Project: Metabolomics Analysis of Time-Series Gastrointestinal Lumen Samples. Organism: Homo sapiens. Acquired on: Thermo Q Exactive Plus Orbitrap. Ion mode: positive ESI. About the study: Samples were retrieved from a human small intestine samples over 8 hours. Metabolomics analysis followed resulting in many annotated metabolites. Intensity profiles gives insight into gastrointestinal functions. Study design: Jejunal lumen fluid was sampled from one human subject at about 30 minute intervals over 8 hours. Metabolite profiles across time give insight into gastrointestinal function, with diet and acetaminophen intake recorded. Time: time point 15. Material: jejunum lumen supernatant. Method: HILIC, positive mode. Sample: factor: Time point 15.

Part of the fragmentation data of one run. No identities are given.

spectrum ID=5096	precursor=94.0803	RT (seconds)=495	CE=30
m/z (Th) & Abund \\
76.1952 & 24 \\
94.0802 & 100 \\

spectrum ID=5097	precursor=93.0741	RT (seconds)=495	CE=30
m/z (Th) & Abund \\
55.1117 & 23 \\
62.6115 & 22 \\
73.9862 & 23 \\
74.3291 & 20 \\
93.0740 & 100 \\

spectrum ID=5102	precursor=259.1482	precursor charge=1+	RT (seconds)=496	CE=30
m/z (Th) & Abund \\
98.0969 & 90 \\
123.0707 & 100 \\
214.1088 & 89 \\

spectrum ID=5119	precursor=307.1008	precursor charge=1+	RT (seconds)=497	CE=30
m/z (Th) & Abund \\
307.1007 & 100 \\

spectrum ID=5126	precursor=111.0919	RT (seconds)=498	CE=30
m/z (Th) & Abund \\
70.0653 & 22 \\
111.0919 & 100 \\

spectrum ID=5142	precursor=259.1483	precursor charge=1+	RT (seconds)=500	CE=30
m/z (Th) & Abund \\
57.2073 & 62 \\
60.4349 & 59 \\
63.3427 & 68 \\
98.0960 & 100 \\
101.7619 & 59 \\

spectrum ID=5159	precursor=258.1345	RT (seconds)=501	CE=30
m/z (Th) & Abund \\
107.0742 & 1 \\
258.1344 & 100 \\

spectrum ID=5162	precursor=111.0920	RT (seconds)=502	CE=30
m/z (Th) & Abund \\
70.0653 & 22 \\
111.0919 & 100 \\

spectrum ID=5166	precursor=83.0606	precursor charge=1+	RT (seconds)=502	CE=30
m/z (Th) & Abund \\
56.0499 & 15 \\
83.0606 & 100 \\

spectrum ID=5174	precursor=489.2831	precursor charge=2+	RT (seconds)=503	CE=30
m/z (Th) & Abund \\
70.0653 & 39 \\
84.0810 & 14 \\
110.0716 & 78 \\
129.1025 & 13 \\
130.0658 & 12 \\
138.0663 & 8 \\
147.1133 & 12 \\
178.1341 & 14 \\
223.1558 & 47 \\
244.1664 & 33 \\
251.1509 & 37 \\
331.1988 & 13 \\
346.2242 & 28 \\
364.2361 & 10 \\
371.1719 & 9 \\
489.2840 & 100 \\
614.3313 & 13 \\
727.4144 & 22 \\

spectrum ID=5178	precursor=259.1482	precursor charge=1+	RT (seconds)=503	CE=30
m/z (Th) & Abund \\
84.0810 & 100 \\
127.0502 & 13 \\
181.0977 & 3 \\
241.1200 & 2 \\

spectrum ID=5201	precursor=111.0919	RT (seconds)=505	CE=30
m/z (Th) & Abund \\
70.0653 & 22 \\
111.0919 & 100 \\

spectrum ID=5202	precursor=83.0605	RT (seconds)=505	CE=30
m/z (Th) & Abund \\
56.0498 & 3 \\
83.0606 & 100 \\

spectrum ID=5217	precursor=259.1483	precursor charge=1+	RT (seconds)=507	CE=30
m/z (Th) & Abund \\
50.9164 & 57 \\
70.0653 & 68 \\
84.0808 & 100 \\
86.8761 & 54 \\
115.8979 & 66 \\
116.0704 & 91 \\
156.1022 & 74 \\
225.9178 & 61 \\
241.1185 & 91 \\

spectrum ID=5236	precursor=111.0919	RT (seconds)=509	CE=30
m/z (Th) & Abund \\
70.0653 & 22 \\
111.0919 & 100 \\

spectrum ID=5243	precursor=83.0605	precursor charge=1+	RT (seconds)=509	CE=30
m/z (Th) & Abund \\
56.0498 & 3 \\
83.0605 & 100 \\

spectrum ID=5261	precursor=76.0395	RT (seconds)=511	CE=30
m/z (Th) & Abund \\
51.8360 & 14 \\
57.1117 & 17 \\
76.0393 & 100 \\

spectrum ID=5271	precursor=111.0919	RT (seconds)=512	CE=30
m/z (Th) & Abund \\
70.0654 & 21 \\
111.0920 & 100 \\

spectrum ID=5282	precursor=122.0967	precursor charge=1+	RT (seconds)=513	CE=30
m/z (Th) & Abund \\
79.0545 & 1 \\
122.0967 & 100 \\

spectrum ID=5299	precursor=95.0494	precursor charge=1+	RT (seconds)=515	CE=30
m/z (Th) & Abund \\
67.0544 & 7 \\
95.0494 & 100 \\

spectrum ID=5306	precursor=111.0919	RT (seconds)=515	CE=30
m/z (Th) & Abund \\
70.0653 & 23 \\
111.0919 & 100 \\

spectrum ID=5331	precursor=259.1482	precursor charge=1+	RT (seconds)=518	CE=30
m/z (Th) & Abund \\
75.9374 & 79 \\
76.0742 & 90 \\
164.1074 & 100 \\
212.7962 & 90 \\

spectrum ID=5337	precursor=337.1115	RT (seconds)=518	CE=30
m/z (Th) & Abund \\
202.0775 & 1 \\
217.8734 & 1 \\
238.0721 & 1 \\
273.3408 & 1 \\
337.1111 & 100 \\

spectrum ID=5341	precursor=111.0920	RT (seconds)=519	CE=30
m/z (Th) & Abund \\
70.0653 & 21 \\
111.0919 & 100 \\

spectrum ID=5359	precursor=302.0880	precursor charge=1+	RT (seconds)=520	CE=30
m/z (Th) & Abund \\
126.0553 & 100 \\
302.0883 & 6 \\

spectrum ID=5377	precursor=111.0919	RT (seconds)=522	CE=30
m/z (Th) & Abund \\
70.0653 & 21 \\
111.0919 & 100 \\

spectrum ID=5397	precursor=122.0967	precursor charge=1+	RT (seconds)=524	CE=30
m/z (Th) & Abund \\
79.0544 & 1 \\
122.0967 & 100 \\

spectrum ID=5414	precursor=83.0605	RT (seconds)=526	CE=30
m/z (Th) & Abund \\
56.0499 & 3 \\
83.0606 & 100 \\

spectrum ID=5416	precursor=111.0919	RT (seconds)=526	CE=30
m/z (Th) & Abund \\
70.0654 & 21 \\
111.0920 & 100 \\

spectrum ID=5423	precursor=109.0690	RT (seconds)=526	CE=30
m/z (Th) & Abund \\
63.0635 & 100 \\
91.0584 & 17 \\
109.0692 & 5 \\

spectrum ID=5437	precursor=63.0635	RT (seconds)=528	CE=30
m/z (Th) & Abund \\
63.0635 & 100 \\

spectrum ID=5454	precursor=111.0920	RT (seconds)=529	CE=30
m/z (Th) & Abund \\
70.0654 & 21 \\
111.0920 & 100 \\

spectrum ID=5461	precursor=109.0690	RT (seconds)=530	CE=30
m/z (Th) & Abund \\
63.0635 & 100 \\
91.0584 & 13 \\
109.0695 & 3 \\

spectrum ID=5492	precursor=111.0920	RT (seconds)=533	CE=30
m/z (Th) & Abund \\
70.0654 & 22 \\
111.0920 & 100 \\

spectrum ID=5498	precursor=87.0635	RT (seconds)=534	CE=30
m/z (Th) & Abund \\
59.0687 & 55 \\
70.0289 & 8 \\
70.0653 & 10 \\
87.0635 & 100 \\

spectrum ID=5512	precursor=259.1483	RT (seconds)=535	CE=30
m/z (Th) & Abund \\
63.0511 & 56 \\
97.0290 & 77 \\
195.0753 & 100 \\

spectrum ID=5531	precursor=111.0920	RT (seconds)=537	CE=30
m/z (Th) & Abund \\
70.0654 & 21 \\
111.0920 & 100 \\

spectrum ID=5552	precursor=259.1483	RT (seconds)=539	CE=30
m/z (Th) & Abund \\
62.2815 & 67 \\
95.3745 & 63 \\
97.0289 & 93 \\
97.7881 & 55 \\
120.8232 & 58 \\
201.9838 & 100 \\
234.6404 & 62 \\

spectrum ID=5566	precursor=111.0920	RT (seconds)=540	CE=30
m/z (Th) & Abund \\
70.0653 & 22 \\
111.0920 & 100 \\

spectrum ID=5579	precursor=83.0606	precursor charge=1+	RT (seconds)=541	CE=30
m/z (Th) & Abund \\
56.0499 & 2 \\
83.0606 & 100 \\

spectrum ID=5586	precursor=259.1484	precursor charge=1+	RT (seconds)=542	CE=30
m/z (Th) & Abund \\
97.0285 & 100 \\
100.8388 & 16 \\

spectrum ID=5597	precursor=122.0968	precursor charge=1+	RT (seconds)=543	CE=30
m/z (Th) & Abund \\
79.0544 & 1 \\
122.0968 & 100 \\

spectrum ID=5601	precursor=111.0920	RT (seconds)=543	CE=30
m/z (Th) & Abund \\
70.0654 & 21 \\
111.0920 & 100 \\

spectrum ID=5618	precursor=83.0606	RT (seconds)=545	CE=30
m/z (Th) & Abund \\
56.0499 & 1 \\
83.0606 & 100 \\

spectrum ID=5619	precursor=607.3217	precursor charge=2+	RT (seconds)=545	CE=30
m/z (Th) & Abund \\
84.0446 & 16 \\
101.0713 & 26 \\
130.0657 & 22 \\
159.0920 & 56 \\
170.0604 & 25 \\
187.0872 & 14 \\
200.1436 & 23 \\
255.1489 & 56 \\
272.1751 & 100 \\
300.1720 & 30 \\
385.2572 & 19 \\
448.7327 & 18 \\
457.7395 & 15 \\
598.8077 & 27 \\
607.3230 & 22 \\
786.4114 & 60 \\
914.4725 & 76 \\
1027.5551 & 16 \\

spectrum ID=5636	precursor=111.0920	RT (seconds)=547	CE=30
m/z (Th) & Abund \\
70.0653 & 22 \\
111.0919 & 100 \\

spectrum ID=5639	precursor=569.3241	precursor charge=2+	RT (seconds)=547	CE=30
m/z (Th) & Abund \\
86.0966 & 20 \\
87.0555 & 20 \\
184.0721 & 23 \\
201.0994 & 12 \\
212.0673 & 26 \\
229.0939 & 100 \\
255.1462 & 24 \\
272.1729 & 29 \\
295.1405 & 9 \\
311.1362 & 13 \\
328.1629 & 65 \\
583.3587 & 58 \\
584.3609 & 12 \\
697.4020 & 61 \\
698.4031 & 10 \\
810.4848 & 86 \\
811.4908 & 23 \\
909.5488 & 19 \\

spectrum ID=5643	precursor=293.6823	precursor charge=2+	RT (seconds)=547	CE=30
m/z (Th) & Abund \\
70.0654 & 16 \\
84.0809 & 7 \\
86.0967 & 100 \\
87.1000 & 3 \\
129.1026 & 42 \\
157.1342 & 15 \\
185.1289 & 6 \\
186.1241 & 9 \\
197.0997 & 5 \\
217.1186 & 36 \\
257.1610 & 6 \\
402.2385 & 9 \\
473.2726 & 16 \\

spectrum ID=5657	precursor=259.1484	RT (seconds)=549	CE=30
m/z (Th) & Abund \\
53.2562 & 100 \\
56.4367 & 85 \\
68.2433 & 75 \\
68.9669 & 78 \\
77.6542 & 79 \\
79.6879 & 94 \\

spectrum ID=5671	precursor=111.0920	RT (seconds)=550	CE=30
m/z (Th) & Abund \\
70.0654 & 22 \\
111.0920 & 100 \\

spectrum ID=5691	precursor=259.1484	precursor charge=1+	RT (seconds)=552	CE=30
m/z (Th) & Abund \\
51.0763 & 25 \\
61.5966 & 26 \\
147.9487 & 28 \\
157.7572 & 27 \\
199.4219 & 100 \\

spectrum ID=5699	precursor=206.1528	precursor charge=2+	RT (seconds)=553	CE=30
m/z (Th) & Abund \\
51.5363 & 1 \\
51.5386 & 1 \\
58.0656 & 1 \\
60.0812 & 1 \\
84.0809 & 6 \\
128.1073 & 1 \\
143.1548 & 1 \\
183.1496 & 1 \\
184.1577 & 3 \\
206.1526 & 100 \\
240.1722 & 1 \\
241.1547 & 5 \\

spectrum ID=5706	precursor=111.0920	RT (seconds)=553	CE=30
m/z (Th) & Abund \\
70.0654 & 23 \\
111.0920 & 100 \\

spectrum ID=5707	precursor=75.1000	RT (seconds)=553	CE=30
m/z (Th) & Abund \\
75.0999 & 100 \\

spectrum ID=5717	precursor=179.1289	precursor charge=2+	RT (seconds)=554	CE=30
m/z (Th) & Abund \\
60.0811 & 6 \\
67.0545 & 15 \\
70.0654 & 10 \\
84.0810 & 100 \\
85.0650 & 19 \\
92.0783 & 10 \\
124.0763 & 5 \\
142.0868 & 7 \\
147.6128 & 42 \\
148.1144 & 4 \\
152.0711 & 22 \\
169.0979 & 9 \\
179.1290 & 59 \\
183.1500 & 6 \\
228.1714 & 58 \\
229.1550 & 48 \\
254.1877 & 5 \\
340.2239 & 24 \\

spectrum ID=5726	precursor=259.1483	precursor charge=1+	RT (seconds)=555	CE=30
m/z (Th) & Abund \\
67.0533 & 52 \\
105.0977 & 48 \\
144.0771 & 100 \\
196.1066 & 53 \\

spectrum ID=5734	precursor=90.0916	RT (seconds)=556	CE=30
m/z (Th) & Abund \\
57.2557 & 100 \\

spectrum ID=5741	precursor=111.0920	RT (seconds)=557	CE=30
m/z (Th) & Abund \\
70.0654 & 22 \\
111.0920 & 100 \\

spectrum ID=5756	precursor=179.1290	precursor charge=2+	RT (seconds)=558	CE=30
m/z (Th) & Abund \\
60.0812 & 8 \\
67.0546 & 14 \\
70.0657 & 7 \\
84.0810 & 100 \\
85.0650 & 22 \\
92.0785 & 12 \\
124.0757 & 5 \\
142.0865 & 7 \\
147.6128 & 46 \\
152.0710 & 23 \\
169.0978 & 7 \\
170.1238 & 6 \\
179.1288 & 57 \\
183.1502 & 6 \\
228.1715 & 65 \\
229.1549 & 45 \\
281.1515 & 5 \\
340.2240 & 23 \\

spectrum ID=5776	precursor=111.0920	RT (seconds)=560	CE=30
m/z (Th) & Abund \\
70.0654 & 23 \\
111.0920 & 100 \\

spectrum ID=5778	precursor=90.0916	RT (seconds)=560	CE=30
m/z (Th) & Abund \\
51.8193 & 100 \\

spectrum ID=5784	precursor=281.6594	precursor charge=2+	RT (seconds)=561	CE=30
m/z (Th) & Abund \\
86.0965 & 3 \\
110.0716 & 100 \\
138.0671 & 5 \\
156.0772 & 31 \\
164.1189 & 5 \\
195.0892 & 4 \\
209.1402 & 22 \\
213.0985 & 20 \\
237.1353 & 11 \\
281.6593 & 30 \\
326.1830 & 6 \\
425.2520 & 6 \\

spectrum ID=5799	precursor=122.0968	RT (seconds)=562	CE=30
m/z (Th) & Abund \\
79.0543 & 1 \\
122.0968 & 100 \\

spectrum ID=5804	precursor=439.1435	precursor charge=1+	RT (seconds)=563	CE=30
m/z (Th) & Abund \\
277.0902 & 21 \\
439.1433 & 100 \\

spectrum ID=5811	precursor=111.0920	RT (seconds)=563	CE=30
m/z (Th) & Abund \\
70.0654 & 22 \\
111.0920 & 100 \\

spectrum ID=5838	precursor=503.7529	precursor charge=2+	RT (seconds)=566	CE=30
m/z (Th) & Abund \\
70.0654 & 74 \\
72.0812 & 38 \\
87.0556 & 100 \\
117.0661 & 46 \\
118.0863 & 24 \\
145.0614 & 64 \\
199.1082 & 21 \\
227.1034 & 28 \\
287.1515 & 25 \\
344.1831 & 43 \\
422.7222 & 32 \\
423.2143 & 31 \\
494.7477 & 38 \\
495.2427 & 58 \\
500.2826 & 52 \\
647.3536 & 77 \\
663.3204 & 24 \\
748.4011 & 55 \\

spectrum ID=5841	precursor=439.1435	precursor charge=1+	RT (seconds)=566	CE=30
m/z (Th) & Abund \\
277.0904 & 21 \\
439.1435 & 100 \\

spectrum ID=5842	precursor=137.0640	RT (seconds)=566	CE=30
m/z (Th) & Abund \\
75.0301 & 93 \\
76.0364 & 30 \\
91.0585 & 100 \\
119.0535 & 9 \\

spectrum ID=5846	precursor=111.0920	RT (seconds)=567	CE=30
m/z (Th) & Abund \\
70.0654 & 23 \\
111.0920 & 100 \\

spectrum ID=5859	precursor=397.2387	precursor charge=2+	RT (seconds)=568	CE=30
m/z (Th) & Abund \\
70.0654 & 8 \\
86.0967 & 100 \\
110.0718 & 17 \\
173.1292 & 20 \\
187.1088 & 9 \\
201.1252 & 8 \\
240.6387 & 18 \\
277.1412 & 12 \\
294.1680 & 7 \\
297.1808 & 13 \\
297.6820 & 8 \\
340.6966 & 21 \\
341.1976 & 7 \\
343.2093 & 11 \\
397.2395 & 50 \\
480.2695 & 27 \\
593.3537 & 12 \\
680.3874 & 15 \\

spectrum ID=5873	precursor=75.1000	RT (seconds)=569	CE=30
m/z (Th) & Abund \\
75.0999 & 100 \\

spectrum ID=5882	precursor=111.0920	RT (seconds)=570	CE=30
m/z (Th) & Abund \\
70.0654 & 22 \\
111.0920 & 100 \\

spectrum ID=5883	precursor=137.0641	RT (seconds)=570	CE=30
m/z (Th) & Abund \\
75.0302 & 100 \\
76.0363 & 25 \\
77.0421 & 5 \\
91.0585 & 99 \\
137.0634 & 6 \\

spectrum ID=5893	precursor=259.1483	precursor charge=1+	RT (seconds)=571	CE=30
m/z (Th) & Abund \\
84.0445 & 100 \\
87.0554 & 18 \\
105.8984 & 17 \\
130.0505 & 24 \\
